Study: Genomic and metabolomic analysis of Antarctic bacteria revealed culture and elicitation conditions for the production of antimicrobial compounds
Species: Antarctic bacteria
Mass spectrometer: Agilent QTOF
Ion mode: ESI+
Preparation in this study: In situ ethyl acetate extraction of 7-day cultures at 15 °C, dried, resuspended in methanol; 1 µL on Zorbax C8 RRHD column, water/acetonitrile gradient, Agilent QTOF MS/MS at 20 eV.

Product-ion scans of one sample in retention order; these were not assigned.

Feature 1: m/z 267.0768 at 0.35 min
55.934/0.149 | 56.026/0.251 | 67.025/0.104 | 92.027/0.046 | 119.034/1.000 |
136.059/0.212

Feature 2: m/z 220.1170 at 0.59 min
51.023/1.000 | 57.014/0.182 | 65.036/0.174 | 77.036/0.344 | 78.033/0.079 |
80.047/0.298

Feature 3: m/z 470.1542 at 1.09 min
53.024/0.057 | 56.032/0.262 | 73.018/0.691 | 85.050/0.727 | 136.036/0.751 |
136.986/1.000 | 147.999/0.673 | 291.041/0.162

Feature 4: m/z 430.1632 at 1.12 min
53.033/0.118 | 55.010/0.196 | 56.042/0.153 | 57.027/0.125 | 58.058/0.369 |
81.024/0.428 | 106.999/0.115 | 109.015/0.246 | 137.007/1.000 | 138.010/0.129

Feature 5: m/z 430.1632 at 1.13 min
53.030/0.235 | 55.010/0.181 | 56.040/0.141 | 58.057/0.202 | 81.021/0.371 |
84.032/0.123 | 106.998/0.197 | 109.013/0.119 | 137.004/1.000 | 138.004/0.062

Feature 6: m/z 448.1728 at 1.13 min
53.031/0.171 | 55.009/0.067 | 56.042/0.170 | 58.058/0.137 | 81.022/0.256 |
84.033/0.091 | 106.998/0.115 | 109.012/0.149 | 137.004/1.000 | 138.006/0.116

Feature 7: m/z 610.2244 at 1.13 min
56.042/0.203 | 81.020/0.150 | 84.031/0.093 | 94.051/0.109 | 109.012/0.081 |
115.070/0.084 | 137.004/1.000 | 138.006/0.123 | 166.062/0.087 | 194.054/0.268

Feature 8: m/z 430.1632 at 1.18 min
53.029/0.118 | 55.008/0.134 | 56.038/0.161 | 57.023/0.109 | 58.054/0.315 |
81.018/0.393 | 86.043/0.135 | 109.008/0.398 | 136.997/1.000 | 138.001/0.089

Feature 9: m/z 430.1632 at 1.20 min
53.026/0.141 | 55.003/0.218 | 56.034/0.332 | 57.019/0.213 | 58.050/0.579 |
81.012/0.365 | 84.023/0.107 | 106.985/0.215 | 108.999/0.311 | 136.988/1.000

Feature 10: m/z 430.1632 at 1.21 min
53.023/0.168 | 55.003/0.065 | 56.036/0.220 | 58.050/0.281 | 70.044/0.061 |
81.012/0.287 | 84.022/0.199 | 108.999/0.207 | 136.987/1.000 | 137.989/0.069

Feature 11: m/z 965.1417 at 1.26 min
290.925/0.229 | 325.859/0.712 | 326.861/0.214 | 331.939/0.258 | 346.958/1.000 |
347.963/0.362 | 382.901/0.459 | 464.930/0.201 | 482.939/0.652 | 537.845/0.275

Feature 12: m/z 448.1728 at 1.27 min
53.024/0.071 | 56.034/0.050 | 58.049/0.042 | 74.040/0.207 | 81.012/0.111 |
108.999/0.079 | 136.987/1.000 | 137.989/0.063

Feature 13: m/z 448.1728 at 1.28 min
55.003/0.066 | 56.035/0.056 | 58.050/0.056 | 74.041/0.154 | 81.013/0.133 |
108.999/0.105 | 136.988/1.000 | 137.988/0.073

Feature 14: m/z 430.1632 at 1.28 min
53.024/0.134 | 55.004/0.118 | 56.034/0.167 | 57.018/0.115 | 58.049/0.192 |
68.031/0.056 | 81.012/0.439 | 109.000/0.114 | 136.987/1.000 | 137.990/0.072

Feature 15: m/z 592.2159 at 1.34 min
56.037/0.115 | 58.051/0.469 | 69.017/0.155 | 81.016/0.171 | 84.025/0.112 |
85.007/0.147 | 136.992/1.000 | 141.070/0.104 | 194.036/0.167 | 233.039/0.114

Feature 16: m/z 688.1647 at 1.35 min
60.030/0.220 | 123.013/0.123 | 136.002/0.045 | 136.989/1.000 | 137.992/0.071 |
150.017/0.414 | 157.021/0.073 | 178.005/0.598 | 179.008/0.064 | 224.000/0.480

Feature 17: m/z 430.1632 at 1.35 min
53.026/0.086 | 56.036/0.121 | 58.052/0.211 | 81.014/0.239 | 84.023/0.067 |
86.041/0.087 | 106.990/0.078 | 109.003/0.238 | 136.992/1.000 | 137.993/0.069

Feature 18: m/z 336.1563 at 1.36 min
53.026/0.384 | 55.005/0.668 | 56.037/0.569 | 58.052/0.458 | 72.028/0.173 |
81.015/1.000 | 100.053/0.294 | 106.988/0.180 | 109.002/0.182 | 136.991/0.512

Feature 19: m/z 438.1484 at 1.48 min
56.034/0.907 | 106.984/0.562 | 107.002/0.467 | 111.044/0.434 | 127.020/0.710 |
134.987/0.597 | 136.988/0.448 | 161.993/0.530 | 162.976/1.000 | 199.002/0.359

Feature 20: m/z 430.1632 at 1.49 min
53.024/0.105 | 55.003/0.141 | 56.034/0.143 | 58.050/0.480 | 81.012/0.475 |
84.022/0.124 | 106.986/0.205 | 109.000/0.212 | 136.988/1.000 | 137.991/0.104

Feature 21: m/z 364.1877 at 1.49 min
53.023/0.345 | 55.002/0.436 | 56.034/0.281 | 57.017/0.172 | 58.048/0.229 |
81.011/1.000 | 86.072/0.422 | 106.981/0.288 | 108.997/0.234 | 136.984/0.418

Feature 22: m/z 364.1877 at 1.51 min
53.023/0.318 | 56.033/0.490 | 57.017/0.405 | 60.027/0.300 | 69.051/0.883 |
81.009/1.000 | 86.072/0.533 | 106.981/0.299 | 108.996/0.879 | 136.986/0.649

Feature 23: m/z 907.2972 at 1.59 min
198.121/0.215 | 215.074/0.108 | 316.127/1.000 | 317.130/0.201 | 334.134/0.171 |
342.120/0.784 | 343.128/0.114 | 454.122/0.162 | 460.128/0.615 | 461.126/0.138

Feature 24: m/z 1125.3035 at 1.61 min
56.050/0.042 | 194.078/0.041 | 224.055/0.058 | 303.115/0.111 | 430.151/0.041 |
437.148/0.080 | 438.147/1.000 | 439.149/0.229 | 440.151/0.047

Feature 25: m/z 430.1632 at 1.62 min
53.025/0.197 | 55.003/0.135 | 56.035/0.120 | 57.018/0.089 | 58.050/0.175 |
81.012/0.278 | 106.983/0.110 | 109.001/0.234 | 136.987/1.000 | 137.990/0.094

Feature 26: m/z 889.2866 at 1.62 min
70.048/0.084 | 215.021/0.314 | 316.043/0.911 | 317.042/0.211 | 342.031/0.131 |
441.995/0.149 | 460.006/1.000 | 461.009/0.278 | 617.089/0.306 | 618.089/0.129

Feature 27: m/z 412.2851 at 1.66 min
55.031/0.795 | 67.026/0.840 | 77.008/0.395 | 91.017/1.000 | 93.031/0.425 |
105.027/0.723 | 142.018/0.401 | 143.024/0.471 | 145.041/0.345 | 156.031/0.354

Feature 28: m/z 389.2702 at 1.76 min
55.031/1.000 | 67.025/0.345 | 77.007/0.325 | 79.021/0.481 | 91.016/0.366 |
93.031/0.573 | 105.026/0.475 | 107.040/0.362 | 119.038/0.273 | 128.007/0.274

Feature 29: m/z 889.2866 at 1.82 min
58.067/0.057 | 215.078/0.084 | 316.125/0.807 | 317.128/0.098 | 403.064/0.058 |
442.122/0.094 | 460.130/1.000 | 461.133/0.232 | 617.253/0.128 | 618.249/0.044

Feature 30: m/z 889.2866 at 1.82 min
215.027/0.074 | 316.056/0.602 | 317.057/0.128 | 342.046/0.048 | 402.980/0.040 |
459.026/0.059 | 460.025/1.000 | 461.030/0.248 | 617.105/0.091 | 618.106/0.060

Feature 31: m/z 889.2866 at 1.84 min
215.031/0.104 | 272.035/0.064 | 316.055/0.943 | 317.058/0.088 | 402.970/0.081 |
403.016/0.056 | 442.017/0.123 | 460.026/1.000 | 461.024/0.241 | 617.109/0.125

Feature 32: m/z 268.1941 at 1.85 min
51.011/0.307 | 66.030/0.321 | 77.020/0.402 | 80.030/0.318 | 91.033/0.397 |
107.036/0.247 | 118.037/0.426 | 128.032/0.303 | 167.033/0.884 | 168.041/1.000

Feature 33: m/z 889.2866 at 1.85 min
215.026/0.071 | 316.054/0.605 | 317.054/0.105 | 402.975/0.073 | 442.007/0.055 |
460.024/1.000 | 461.022/0.195 | 617.100/0.153

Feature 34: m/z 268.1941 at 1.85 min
65.024/0.337 | 66.032/0.254 | 77.022/0.571 | 80.031/0.445 | 91.034/0.503 |
117.032/0.423 | 118.039/0.963 | 119.038/0.263 | 167.037/1.000 | 168.043/0.685

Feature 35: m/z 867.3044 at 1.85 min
58.052/0.197 | 136.992/0.514 | 194.040/0.297 | 219.043/0.193 | 254.987/0.288 |
280.961/0.581 | 285.040/0.298 | 302.062/0.214 | 303.050/0.353 | 438.049/1.000

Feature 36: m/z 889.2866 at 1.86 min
158.964/0.054 | 316.056/0.560 | 317.059/0.109 | 324.036/0.042 | 402.974/0.082 |
442.015/0.105 | 460.027/1.000 | 461.031/0.113 | 617.110/0.107 | 618.107/0.046

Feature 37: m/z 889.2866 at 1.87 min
76.039/0.081 | 215.075/0.116 | 316.126/0.777 | 317.129/0.182 | 377.086/0.067 |
442.117/0.067 | 459.138/0.077 | 460.131/1.000 | 461.130/0.271 | 617.253/0.141

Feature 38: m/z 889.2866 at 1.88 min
215.058/0.076 | 316.090/0.779 | 317.093/0.118 | 377.045/0.073 | 385.995/0.075 |
403.034/0.091 | 442.069/0.099 | 460.079/1.000 | 461.078/0.107 | 617.190/0.111

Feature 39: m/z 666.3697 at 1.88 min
72.082/0.487 | 128.031/0.508 | 207.075/0.389 | 235.069/0.600 | 253.080/0.620 |
266.074/0.503 | 278.075/0.585 | 322.101/0.767 | 340.108/1.000 | 421.159/0.415

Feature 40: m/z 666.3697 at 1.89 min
128.030/0.542 | 140.066/0.374 | 211.070/0.389 | 215.062/0.429 | 227.097/0.537 |
253.079/0.376 | 278.075/0.476 | 322.093/0.390 | 340.111/1.000 | 381.194/0.694

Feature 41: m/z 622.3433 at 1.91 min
127.981/0.553 | 197.026/0.513 | 211.044/0.557 | 227.084/1.000 | 319.192/0.758 |
337.207/0.655 | 338.211/0.556 | 348.226/0.570 | 362.252/0.706 | 424.282/0.619

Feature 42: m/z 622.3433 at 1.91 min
107.990/0.925 | 121.047/0.642 | 127.982/0.750 | 211.049/0.868 | 231.131/0.635 |
267.117/0.620 | 292.143/0.796 | 310.158/0.769 | 337.203/0.621 | 410.277/1.000

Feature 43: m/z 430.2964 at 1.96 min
55.048/0.772 | 79.045/0.606 | 81.062/0.754 | 91.045/0.545 | 93.059/0.615 |
95.075/0.497 | 105.058/1.000 | 137.007/0.664 | 143.068/0.466 | 159.099/0.425

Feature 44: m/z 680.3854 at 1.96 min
227.075/0.554 | 235.041/0.792 | 253.048/0.663 | 276.066/0.380 | 278.043/0.469 |
279.044/0.452 | 294.074/0.404 | 322.068/0.866 | 340.076/1.000 | 381.151/0.829

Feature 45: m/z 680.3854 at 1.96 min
126.039/0.327 | 227.068/0.217 | 253.049/0.553 | 278.045/0.446 | 294.069/0.305 |
296.048/0.207 | 310.061/0.261 | 322.062/0.302 | 340.069/1.000 | 381.159/0.271

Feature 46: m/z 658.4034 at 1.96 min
56.043/0.249 | 60.038/0.179 | 69.062/0.312 | 72.072/1.000 | 74.052/0.459 |
86.086/0.444 | 98.048/0.370 | 99.042/0.118 | 126.041/0.141 | 208.145/0.117

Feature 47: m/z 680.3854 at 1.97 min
128.018/0.287 | 164.054/0.182 | 235.043/0.492 | 253.051/0.429 | 278.045/0.427 |
322.070/0.188 | 340.078/1.000 | 363.147/0.185 | 381.158/0.254 | 382.159/0.185

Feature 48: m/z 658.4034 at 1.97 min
56.043/0.335 | 60.038/1.000 | 69.063/0.350 | 72.074/0.979 | 74.053/0.679 |
86.089/0.960 | 98.050/0.757 | 126.041/0.208 | 159.097/0.242 | 195.055/0.204

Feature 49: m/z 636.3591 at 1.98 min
70.072/0.218 | 128.033/1.000 | 211.070/0.497 | 215.058/0.184 | 227.099/0.251 |
256.160/0.184 | 274.145/0.251 | 291.165/0.237 | 337.176/0.550 | 424.211/0.214

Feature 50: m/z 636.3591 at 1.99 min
86.110/0.301 | 123.070/0.332 | 128.055/1.000 | 165.091/0.432 | 193.101/0.253 |
211.105/0.434 | 291.222/0.361 | 337.232/0.810 | 338.242/0.275 | 394.274/0.332

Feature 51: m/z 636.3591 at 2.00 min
128.055/1.000 | 163.115/0.339 | 167.074/0.347 | 227.144/0.560 | 228.145/0.434 |
241.091/0.415 | 291.219/0.684 | 319.219/0.339 | 337.234/0.575 | 378.264/0.444

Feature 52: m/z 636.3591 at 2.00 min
72.094/0.276 | 74.073/0.314 | 83.060/0.245 | 128.055/0.386 | 227.140/0.458 |
275.220/0.231 | 291.220/0.353 | 337.232/1.000 | 394.270/0.260 | 425.278/0.324

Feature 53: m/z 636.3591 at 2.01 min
60.055/0.288 | 128.053/0.355 | 140.104/0.338 | 155.110/0.344 | 211.104/0.399 |
215.099/0.389 | 241.085/0.290 | 319.220/0.400 | 337.230/1.000 | 406.272/0.399

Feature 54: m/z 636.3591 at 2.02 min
57.080/0.232 | 72.093/1.000 | 74.074/0.300 | 102.072/0.262 | 128.053/0.341 |
227.139/0.482 | 241.086/0.368 | 291.218/0.380 | 337.229/0.238 | 424.282/0.248

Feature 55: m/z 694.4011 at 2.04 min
128.018/0.266 | 215.037/0.429 | 241.088/0.524 | 253.051/0.613 | 266.042/0.315 |
278.042/0.643 | 322.062/0.289 | 340.071/1.000 | 354.156/0.247 | 435.130/0.342

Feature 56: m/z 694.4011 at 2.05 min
128.031/1.000 | 230.051/0.482 | 241.114/0.413 | 253.077/0.746 | 278.073/0.725 |
294.102/0.456 | 296.084/0.451 | 322.097/0.677 | 340.107/0.657 | 381.193/0.379

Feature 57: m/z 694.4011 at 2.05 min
86.098/0.196 | 241.115/0.347 | 253.076/0.613 | 266.070/0.230 | 278.075/0.260 |
280.079/0.191 | 322.099/0.361 | 340.111/1.000 | 341.108/0.179 | 381.204/0.186

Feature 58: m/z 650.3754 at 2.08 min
125.069/0.372 | 128.030/0.893 | 211.069/0.711 | 241.045/0.422 | 245.164/0.590 |
291.165/0.563 | 319.162/1.000 | 337.173/0.633 | 351.180/0.443 | 379.203/0.429

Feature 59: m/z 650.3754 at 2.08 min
128.033/0.764 | 154.081/0.644 | 211.069/0.688 | 241.115/1.000 | 281.113/0.555 |
305.182/0.584 | 324.114/0.576 | 351.187/0.857 | 362.168/0.700 | 392.212/0.647

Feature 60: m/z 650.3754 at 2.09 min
128.032/0.938 | 193.054/0.676 | 211.065/1.000 | 215.059/0.454 | 227.099/0.859 |
321.171/0.662 | 334.181/0.465 | 337.174/0.556 | 351.189/0.745 | 365.205/0.533

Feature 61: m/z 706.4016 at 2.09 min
128.034/0.305 | 197.050/0.221 | 215.060/0.249 | 227.098/0.249 | 253.081/0.251 |
278.071/0.281 | 310.099/0.314 | 322.099/0.346 | 340.114/1.000 | 407.208/0.203

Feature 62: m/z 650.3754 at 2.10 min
82.026/0.641 | 128.032/0.772 | 211.070/1.000 | 215.063/0.385 | 227.099/0.528 |
241.045/0.348 | 319.199/0.743 | 333.182/0.417 | 351.190/0.861 | 365.205/0.441

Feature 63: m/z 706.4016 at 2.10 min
128.032/0.352 | 207.074/0.357 | 227.100/0.259 | 253.078/0.208 | 278.077/0.250 |
322.097/0.327 | 340.113/1.000 | 368.106/0.146 | 389.193/0.173 | 407.208/0.170

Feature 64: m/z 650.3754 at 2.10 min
72.079/0.634 | 128.030/0.806 | 193.055/0.495 | 211.069/1.000 | 226.117/0.453 |
227.098/0.466 | 278.171/0.685 | 310.131/0.752 | 365.200/0.904 | 434.228/0.580

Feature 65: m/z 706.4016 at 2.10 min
82.027/0.408 | 128.033/0.488 | 197.052/0.347 | 227.102/0.561 | 253.077/0.619 |
294.106/0.536 | 322.093/0.771 | 340.115/1.000 | 340.158/0.476 | 341.110/0.446

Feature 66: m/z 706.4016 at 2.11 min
86.095/0.420 | 128.031/0.644 | 234.081/0.427 | 266.070/0.721 | 278.078/0.606 |
294.112/0.453 | 322.099/0.912 | 340.107/1.000 | 418.217/0.408 | 421.164/0.584

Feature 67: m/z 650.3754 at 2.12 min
128.032/0.837 | 181.055/0.547 | 196.103/0.542 | 211.064/0.419 | 227.099/0.707 |
233.158/0.486 | 241.073/1.000 | 303.204/0.457 | 319.195/0.909 | 452.238/0.524

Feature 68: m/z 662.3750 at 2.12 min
71.068/0.564 | 94.064/0.565 | 128.031/0.823 | 149.067/0.888 | 223.036/0.553 |
228.099/0.654 | 317.180/0.687 | 346.183/0.561 | 363.185/1.000 | 364.194/0.725

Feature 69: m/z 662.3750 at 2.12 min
82.024/0.644 | 110.054/0.545 | 128.031/1.000 | 129.034/0.641 | 227.100/0.843 |
310.133/0.721 | 363.189/0.988 | 377.195/0.662 | 432.208/0.663 | 450.234/0.552

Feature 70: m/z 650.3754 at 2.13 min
86.095/0.789 | 99.055/0.689 | 128.031/0.816 | 197.088/0.684 | 227.097/0.807 |
317.194/0.611 | 335.190/1.000 | 347.191/0.926 | 365.203/0.615 | 439.219/0.618

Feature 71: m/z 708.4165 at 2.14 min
69.033/0.236 | 215.065/0.275 | 227.097/0.253 | 278.075/0.314 | 298.097/0.204 |
310.097/0.215 | 322.098/0.237 | 340.107/1.000 | 377.141/0.212 | 409.222/0.233

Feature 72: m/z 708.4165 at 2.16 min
69.032/0.968 | 128.030/0.440 | 207.073/0.342 | 227.095/0.296 | 235.067/0.483 |
253.077/0.396 | 278.075/0.318 | 340.111/1.000 | 409.228/0.583 | 496.269/0.300

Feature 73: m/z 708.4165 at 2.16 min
69.033/0.290 | 147.052/0.216 | 227.100/0.372 | 235.065/0.321 | 253.080/0.838 |
278.074/0.369 | 296.087/0.249 | 322.102/0.500 | 340.112/1.000 | 409.223/0.440

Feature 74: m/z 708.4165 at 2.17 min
207.077/0.325 | 227.100/0.557 | 278.073/0.331 | 310.137/0.363 | 322.102/0.427 |
334.143/0.287 | 340.111/1.000 | 340.185/0.322 | 341.115/0.323 | 478.260/0.352

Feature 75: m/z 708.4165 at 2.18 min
193.057/0.261 | 197.050/0.254 | 215.062/0.194 | 241.040/0.203 | 278.072/0.279 |
340.110/1.000 | 341.114/0.293 | 351.164/0.218 | 397.199/0.189 | 460.229/0.197

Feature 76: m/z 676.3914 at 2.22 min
72.080/0.769 | 110.021/0.518 | 193.059/0.579 | 215.058/0.807 | 227.098/0.481 |
277.102/0.509 | 391.213/1.000 | 392.219/0.549 | 432.236/0.489 | 478.249/0.586

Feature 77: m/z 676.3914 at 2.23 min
110.022/0.772 | 128.030/0.492 | 227.099/0.518 | 241.083/0.500 | 282.119/0.523 |
296.121/0.553 | 326.160/0.556 | 363.182/0.611 | 373.208/0.805 | 391.227/1.000

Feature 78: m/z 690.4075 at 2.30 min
128.031/0.684 | 211.069/0.730 | 227.099/0.647 | 241.041/0.452 | 345.210/0.520 |
373.207/0.498 | 391.220/1.000 | 392.221/0.403 | 432.243/0.400 | 478.251/0.507

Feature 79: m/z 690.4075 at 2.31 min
128.031/0.783 | 211.069/0.779 | 215.064/0.364 | 227.102/0.690 | 241.042/0.517 |
241.078/0.786 | 345.208/0.474 | 373.205/0.378 | 391.222/1.000 | 478.254/0.408

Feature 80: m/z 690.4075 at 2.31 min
128.029/0.311 | 211.068/0.263 | 215.063/0.210 | 227.099/0.666 | 310.135/0.223 |
373.205/0.343 | 391.216/1.000 | 432.241/0.276 | 460.247/0.244 | 478.249/0.359

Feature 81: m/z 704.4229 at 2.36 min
128.032/0.222 | 211.069/0.453 | 241.116/0.259 | 345.212/0.294 | 359.232/0.214 |
391.218/1.000 | 405.231/0.208 | 432.246/0.336 | 460.240/0.244 | 478.253/0.408

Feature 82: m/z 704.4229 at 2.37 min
128.032/0.920 | 211.069/0.693 | 215.060/0.281 | 227.096/0.313 | 241.077/0.656 |
241.116/0.449 | 354.129/0.292 | 391.218/1.000 | 448.238/0.440 | 478.246/0.776

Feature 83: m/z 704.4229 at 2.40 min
86.095/0.549 | 128.030/0.606 | 241.041/1.000 | 263.061/0.556 | 280.085/0.719 |
391.218/0.796 | 430.238/0.612 | 460.243/0.856 | 478.246/0.709 | 492.274/0.781

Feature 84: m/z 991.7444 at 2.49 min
86.112/1.000 | 154.187/0.116 | 158.146/0.112 | 181.191/0.163 | 225.237/0.063 |
266.299/0.246 | 267.297/0.055 | 271.251/0.087 | 284.310/0.076 | 355.362/0.111

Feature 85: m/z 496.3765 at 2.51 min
55.028/0.273 | 55.064/0.425 | 56.059/0.069 | 57.079/0.099 | 69.082/0.264 |
79.068/0.068 | 83.100/0.104 | 86.112/1.000 | 87.116/0.058 | 97.117/0.060

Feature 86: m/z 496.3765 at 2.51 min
55.028/0.381 | 55.064/0.652 | 56.059/0.133 | 57.081/0.146 | 69.081/0.448 |
81.086/0.087 | 83.100/0.095 | 86.112/1.000 | 95.100/0.072 | 112.130/0.076

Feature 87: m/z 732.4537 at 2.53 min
128.031/0.698 | 154.084/0.350 | 211.069/0.250 | 241.042/0.415 | 241.079/0.295 |
241.115/0.511 | 419.256/1.000 | 460.276/0.255 | 506.285/0.778 | 507.284/0.399

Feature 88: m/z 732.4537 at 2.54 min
128.032/0.518 | 211.067/0.488 | 241.115/1.000 | 328.138/0.281 | 373.248/0.315 |
419.251/0.787 | 420.249/0.435 | 460.270/0.522 | 506.285/0.718 | 507.283/0.484

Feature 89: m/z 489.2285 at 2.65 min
77.038/0.248 | 79.054/0.135 | 91.053/0.059 | 103.053/0.087 | 105.070/1.000 |
106.074/0.068 | 119.050/0.062

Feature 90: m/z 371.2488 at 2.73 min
157.088/0.222 | 158.094/0.078 | 182.096/0.090 | 184.112/0.116 | 325.172/0.095 |
339.187/1.000 | 340.189/0.229 | 341.196/0.047

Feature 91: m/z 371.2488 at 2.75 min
157.087/0.088 | 158.095/0.064 | 182.094/0.091 | 184.111/0.159 | 198.126/0.054 |
325.168/0.091 | 339.186/1.000 | 340.188/0.212

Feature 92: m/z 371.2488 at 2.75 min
157.087/0.199 | 158.094/0.044 | 182.094/0.128 | 183.103/0.065 | 184.110/0.163 |
325.165/0.141 | 339.185/1.000 | 340.187/0.376

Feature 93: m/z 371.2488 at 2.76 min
157.088/0.156 | 158.096/0.053 | 181.087/0.071 | 182.098/0.304 | 184.111/0.163 |
185.112/0.080 | 299.151/0.057 | 325.169/0.078 | 339.183/1.000 | 340.185/0.425

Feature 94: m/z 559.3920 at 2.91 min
170.094/0.209 | 174.127/0.228 | 198.126/1.000 | 199.133/0.295 | 355.213/0.272 |
357.228/0.284 | 371.246/0.505 | 514.318/0.440 | 515.322/0.237 | 528.335/0.318

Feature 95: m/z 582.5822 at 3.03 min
55.064/0.127 | 57.080/1.000 | 58.080/0.074 | 69.080/0.090 | 70.077/0.225 |
71.096/0.265 | 72.102/0.080 | 87.059/0.067 | 88.091/0.341 | 106.105/0.156

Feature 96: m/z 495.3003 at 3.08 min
57.070/1.000 | 70.065/0.444 | 86.095/0.797 | 166.062/0.451 | 215.118/0.495 |
242.067/0.683
